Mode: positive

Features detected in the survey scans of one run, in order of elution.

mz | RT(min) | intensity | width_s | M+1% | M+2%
127.969 | 8.39 | 7.1e0 | 5 | - | -
100.509 | 8.40 | 2.2e1 | 13 | - | -
100.012 | 8.40 | 8.1e0 | 3 | - | -
236.936 | 8.41 | 1.3e1 | 3 | - | -
112.966 | 8.42 | 1.3e1 | 5 | - | -
637.191 | 8.43 | 6.1e0 | 3 | - | -
115.966 | 8.44 | 2.2e1 | 16 | - | -
110.018 | 8.46 | 3.8e1 | 19 | - | -
547.287 | 8.46 | 2.0e1 | 4 | - | -
143.964 | 8.46 | 1.4e1 | 11 | - | -
154.991 | 8.48 | 1.9e1 | 4 | - | -
111.522 | 8.48 | 1.5e1 | 7 | - | -
171.990 | 8.50 | 1.9e1 | 7 | - | -
130.006 | 8.51 | 1.4e1 | 5 | - | -
176.975 | 8.51 | 8.1e0 | 11 | - | -
169.975 | 8.52 | 2.1e1 | 5 | - | -
143.040 | 8.52 | 9.1e0 | 4 | - | -
158.001 | 8.52 | 2.5e1 | 6 | - | -
153.979 | 8.52 | 1.0e1 | 4 | - | -
241.886 | 8.53 | 2.1e1 | 5 | - | -
144.983 | 8.53 | 8.1e0 | 5 | - | -
139.988 | 8.54 | 2.5e1 | 11 | - | -
184.980 | 8.55 | 1.7e1 | 2 | - | -
114.973 | 8.56 | 1.5e1 | 5 | - | -
503.239 | 8.57 | 1.4e1 | 4 | - | -
153.972 | 8.57 | 7.9e0 | 4 | - | -
114.971 | 8.58 | 1.3e1 | 6 | - | -
112.952 | 8.58 | 1.2e1 | 2 | - | -
186.961 | 8.59 | 5.2e1 | 4 | - | -
158.005 | 8.60 | 3.1e1 | 20 | - | -
159.967 | 8.61 | 1.8e1 | 13 | - | -
182.969 | 8.61 | 1.5e1 | 4 | - | -
112.962 | 8.63 | 1.9e1 | 2 | - | -
130.010 | 8.63 | 1.4e1 | 8 | - | -
241.882 | 8.64 | 1.6e1 | 5 | - | -
102.011 | 8.64 | 1.2e1 | 4 | - | -
236.940 | 8.66 | 1.1e1 | 5 | - | -
126.957 | 8.66 | 7.1e0 | 4 | - | -
112.952 | 8.67 | 1.2e1 | 3 | - | -
141.959 | 8.68 | 4.4e1 | 10 | - | -
112.972 | 8.68 | 1.2e1 | 3 | - | -
141.963 | 8.71 | 4.7e1 | 4 | - | -
143.957 | 8.73 | 1.3e1 | 6 | - | -
100.009 | 8.74 | 8.1e0 | 3 | - | -
241.888 | 8.74 | 2.0e1 | 7 | - | -
111.519 | 8.74 | 1.7e1 | 15 | - | -
139.989 | 8.75 | 2.0e1 | 4 | - | -
115.965 | 8.77 | 2.5e1 | 19 | - | -
117.931 | 8.78 | 7.1e0 | 4 | - | -
117.963 | 8.79 | 1.2e1 | 5 | - | -
113.013 | 8.79 | 1.1e1 | 4 | - | -
117.957 | 8.79 | 1.1e1 | 6 | - | -
114.975 | 8.79 | 1.0e1 | 6 | - | -
143.965 | 8.80 | 1.5e1 | 4 | - | -
169.980 | 8.81 | 2.2e1 | 16 | - | -
112.963 | 8.81 | 1.5e1 | 5 | - | -
139.986 | 8.82 | 1.8e1 | 3 | - | -
112.514 | 8.82 | 1.3e1 | 6 | - | -
137.988 | 8.83 | 7.1e0 | 9 | - | -
145.931 | 8.84 | 1.3e1 | 3 | - | -
184.986 | 8.84 | 1.1e1 | 4 | - | -
154.992 | 8.85 | 2.1e1 | 4 | - | -
169.975 | 8.85 | 1.9e1 | 7 | - | -
142.994 | 8.85 | 7.1e0 | 4 | - | -
158.002 | 8.85 | 2.8e1 | 6 | - | -
131.967 | 8.86 | 6.1e0 | 4 | - | -
126.957 | 8.89 | 9.1e0 | 3 | - | -
100.015 | 8.89 | 7.1e0 | 5 | - | -
112.963 | 8.90 | 1.8e1 | 3 | - | -
101.067 | 8.90 | 6.4e0 | 6 | - | -
290.273 | 8.90 | 6.1e0 | 4 | - | -
221.151 | 8.90 | 9.1e0 | 3 | - | -
275.200 | 8.91 | 4.5e1 | 4 | - | -
156.977 | 8.91 | 1.6e1 | 4 | - | -
130.008 | 8.91 | 1.6e1 | 4 | - | -
147.964 | 8.92 | 1.1e1 | 4 | - | -
102.014 | 8.92 | 9.1e0 | 6 | - | -
100.011 | 8.93 | 7.1e0 | 7 | - | -
112.959 | 8.94 | 1.6e1 | 5 | - | -
303.886 | 8.94 | 1.4e1 | 7 | - | -
154.997 | 8.94 | 1.3e1 | 5 | - | -
115.967 | 8.96 | 2.3e1 | 7 | - | -
169.981 | 8.96 | 1.7e1 | 3 | - | -
111.521 | 8.97 | 1.9e1 | 5 | - | -
186.958 | 8.99 | 5.1e1 | 7 | - | -
153.005 | 8.99 | 6.1e0 | 4 | - | -
158.004 | 9.00 | 2.8e1 | 9 | - | -
113.017 | 9.00 | 9.1e0 | 3 | - | -
143.960 | 9.01 | 1.4e1 | 6 | - | -
112.514 | 9.01 | 1.2e1 | 4 | - | -
149.949 | 9.01 | 8.1e0 | 2 | - | -
171.995 | 9.01 | 1.8e1 | 8 | - | -
141.960 | 9.04 | 4.4e1 | 8 | - | -
111.986 | 9.05 | 2.3e1 | 6 | - | -
102.020 | 9.07 | 1.4e1 | 4 | - | -
122.067 | 9.11 | 1.3e1 | 4 | - | -
114.970 | 9.11 | 8.1e0 | 4 | - | -
828.259 | 9.12 | 1.7e1 | 4 | - | -
471.250 | 9.12 | 1.3e1 | 5 | - | -
281.101 | 9.12 | 5.3e1 | 5 | - | -
488.255 | 9.12 | 3.1e1 | 4 | - | -
323.045 | 9.12 | 1.6e1 | 4 | - | -
117.959 | 9.12 | 1.2e1 | 2 | - | -
488.115 | 9.12 | 1.1e1 | 4 | - | -
486.098 | 9.13 | 5.0e1 | 4 | - | -
487.098 | 9.13 | 4.2e1 | 5 | - | -
826.255 | 9.13 | 3.8e1 | 5 | - | -
366.036 | 9.13 | 3.0e1 | 5 | - | -
827.278 | 9.13 | 2.7e1 | 3 | - | -
119.054 | 9.13 | 1.9e1 | 4 | - | -
156.964 | 9.13 | 1.4e1 | 7 | - | -
369.166 | 9.14 | 3.8e1 | 5 | - | -
129.054 | 9.14 | 2.5e1 | 3 | - | -
113.014 | 9.14 | 1.1e1 | 3 | - | -
102.089 | 9.14 | 9.1e0 | 5 | - | -
153.982 | 9.14 | 8.1e0 | 4 | - | -
830.252 | 9.14 | 6.1e0 | 5 | - | -
147.063 | 9.15 | 2.4e1 | 4 | - | -
111.519 | 9.15 | 1.6e1 | 14 | - | -
143.957 | 9.17 | 1.5e1 | 2 | - | -
112.956 | 9.17 | 9.1e0 | 6 | - | -
115.964 | 9.18 | 2.0e1 | 11 | - | -
145.931 | 9.18 | 1.2e1 | 9 | - | -
139.989 | 9.19 | 2.3e1 | 18 | - | -
126.956 | 9.19 | 8.1e0 | 3 | - | -
112.512 | 9.19 | 7.1e0 | 4 | - | -
288.288 | 9.20 | 2.8e1 | 4 | - | -
169.981 | 9.21 | 1.6e1 | 3 | - | -
159.965 | 9.21 | 1.5e1 | 6 | - | -
111.986 | 9.22 | 2.0e1 | 6 | - | -
171.992 | 9.23 | 1.7e1 | 7 | - | -
154.993 | 9.26 | 1.8e1 | 12 | - | -
158.003 | 9.27 | 3.4e1 | 16 | - | -
130.009 | 9.27 | 2.0e1 | 5 | - | -
258.883 | 9.27 | 1.4e1 | 3 | - | -
102.008 | 9.27 | 8.1e0 | 2 | - | -
112.959 | 9.28 | 2.3e1 | 6 | - | -
101.069 | 9.28 | 9.1e0 | 5 | - | -
102.025 | 9.32 | 9.1e0 | 5 | - | -
182.981 | 9.33 | 1.5e1 | 2 | - | -
236.941 | 9.33 | 8.1e0 | 4 | - | -
111.519 | 9.34 | 1.6e1 | 8 | - | -
100.009 | 9.34 | 1.1e1 | 8 | - | -
111.982 | 9.36 | 3.1e1 | 15 | - | -
143.045 | 9.36 | 1.0e1 | 4 | - | -
241.881 | 9.37 | 2.6e1 | 7 | - | -
165.989 | 9.39 | 7.1e0 | 4 | - | -
145.932 | 9.40 | 1.4e1 | 6 | - | -
117.933 | 9.42 | 9.3e0 | 3 | - | -
275.895 | 9.42 | 8.3e0 | 5 | - | -
169.979 | 9.43 | 1.7e1 | 7 | - | -
102.012 | 9.45 | 9.7e0 | 3 | - | -
114.969 | 9.46 | 1.0e1 | 16 | - | -
171.991 | 9.50 | 1.6e1 | 3 | - | -
112.514 | 9.50 | 1.2e1 | 4 | - | -
159.960 | 9.50 | 1.0e1 | 6 | - | -
316.277 | 9.50 | 1.6e1 | 3 | - | -
141.960 | 9.51 | 4.9e1 | 11 | - | -
111.518 | 9.51 | 1.5e1 | 3 | - | -
186.961 | 9.53 | 5.0e1 | 4 | - | -
143.963 | 9.53 | 1.6e1 | 8 | - | -
113.012 | 9.55 | 1.0e1 | 4 | - | -
130.005 | 9.56 | 1.1e1 | 3 | - | -
141.001 | 9.56 | 8.1e0 | 5 | - | -
243.888 | 9.57 | 7.1e0 | 4 | - | -
111.521 | 9.58 | 2.1e1 | 10 | - | -
241.888 | 9.58 | 1.9e1 | 7 | - | -
303.898 | 9.58 | 1.0e1 | 3 | - | -
115.964 | 9.59 | 2.6e1 | 10 | - | -
158.004 | 9.61 | 2.7e1 | 4 | - | -
110.020 | 9.61 | 3.0e1 | 4 | - | -
100.507 | 9.61 | 2.4e1 | 8 | - | -
169.975 | 9.61 | 1.8e1 | 8 | - | -
112.961 | 9.61 | 1.7e1 | 5 | - | -
186.958 | 9.62 | 4.8e1 | 5 | - | -
117.959 | 9.63 | 9.1e0 | 5 | - | -
153.983 | 9.64 | 1.2e1 | 3 | - | -
111.981 | 9.67 | 3.0e1 | 7 | - | -
114.969 | 9.67 | 9.2e0 | 5 | - | -
171.995 | 9.71 | 1.3e1 | 7 | - | -
101.505 | 9.72 | 6.6e0 | 4 | - | -
145.932 | 9.72 | 1.8e1 | 7 | - | -
275.202 | 9.72 | 1.5e1 | 5 | - | -
139.991 | 9.73 | 2.3e1 | 4 | - | -
115.965 | 9.74 | 2.4e1 | 16 | - | -
154.988 | 9.75 | 2.4e1 | 7 | - | -
112.958 | 9.76 | 1.4e1 | 4 | - | -
139.986 | 9.77 | 3.4e1 | 26 | - | -
110.016 | 9.77 | 2.6e1 | 5 | - | -
184.984 | 9.77 | 1.8e1 | 5 | - | -
158.006 | 9.78 | 2.7e1 | 4 | - | -
186.958 | 9.79 | 4.5e1 | 4 | - | -
141.963 | 9.80 | 5.2e1 | 14 | - | -
100.507 | 9.80 | 2.7e1 | 6 | - | -
1179.380 | 9.81 | 2.0e1 | 8 | - | -
101.066 | 9.81 | 8.1e0 | 3 | - | -
953.274 | 9.82 | 1.4e1 | 3 | - | -
117.963 | 9.82 | 1.2e1 | 5 | - | -
143.963 | 9.83 | 1.6e1 | 7 | - | -
1179.129 | 9.83 | 1.5e1 | 6 | - | -
